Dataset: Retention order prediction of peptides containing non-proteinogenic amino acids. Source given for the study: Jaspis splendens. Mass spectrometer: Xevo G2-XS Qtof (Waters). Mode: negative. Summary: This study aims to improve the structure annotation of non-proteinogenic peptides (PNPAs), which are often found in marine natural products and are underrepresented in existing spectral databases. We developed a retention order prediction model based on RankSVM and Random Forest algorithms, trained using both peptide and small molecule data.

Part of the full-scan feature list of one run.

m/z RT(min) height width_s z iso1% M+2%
371.074 5.80 2.6e2 1 - - -
255.059 5.80 2.3e2 1 - - -
399.004 5.81 2.7e2 3 - - -
173.121 5.81 2.7e2 2 - - -
373.092 5.81 6.4e2 1 - - -
281.044 5.81 5.2e2 1 - - -
739.099 5.81 2.3e2 2 - - -
180.039 5.82 3.3e2 1 - - -
135.049 5.82 2.6e2 1 - - -
373.100 5.82 5.8e2 1 - - -
133.036 5.82 3.1e2 1 - - -
469.947 5.82 3.0e2 1 - - -
397.000 5.82 3.5e2 1 - - -
281.048 5.83 6.1e2 2 - - -
299.043 5.83 5.7e2 1 - - -
357.060 5.83 3.9e2 3 - - -
311.056 5.83 2.5e2 1 - - -
523.138 5.83 4.1e2 1 - - -
741.082 5.83 3.6e2 1 - - -
741.111 5.83 4.4e2 0 - - -
397.009 5.83 4.2e2 1 - - -
135.042 5.83 3.9e2 1 - - -
211.100 5.83 3.4e2 1 - - -
133.031 5.83 6.4e2 1 - - -
398.995 5.83 2.9e2 1 - - -
524.147 5.83 2.4e2 1 - - -
467.946 5.84 4.5e2 0 - - -
173.114 5.84 2.5e2 1 - - -
742.089 5.84 3.2e2 1 - - -
739.066 5.84 2.9e2 1 - - -
116.932 5.84 4.6e2 1 - - -
442.015 5.84 4.6e2 1 - - -
346.093 5.84 3.6e2 1 - - -
297.077 5.84 2.6e2 2 - - -
399.001 5.85 4.2e2 2 - - -
689.166 5.85 3.5e2 3 - - -
740.121 5.85 2.6e2 1 - - -
554.153 5.85 2.7e2 1 - - -
299.060 5.85 4.3e2 1 - - -
134.037 5.85 2.6e2 0 - - -
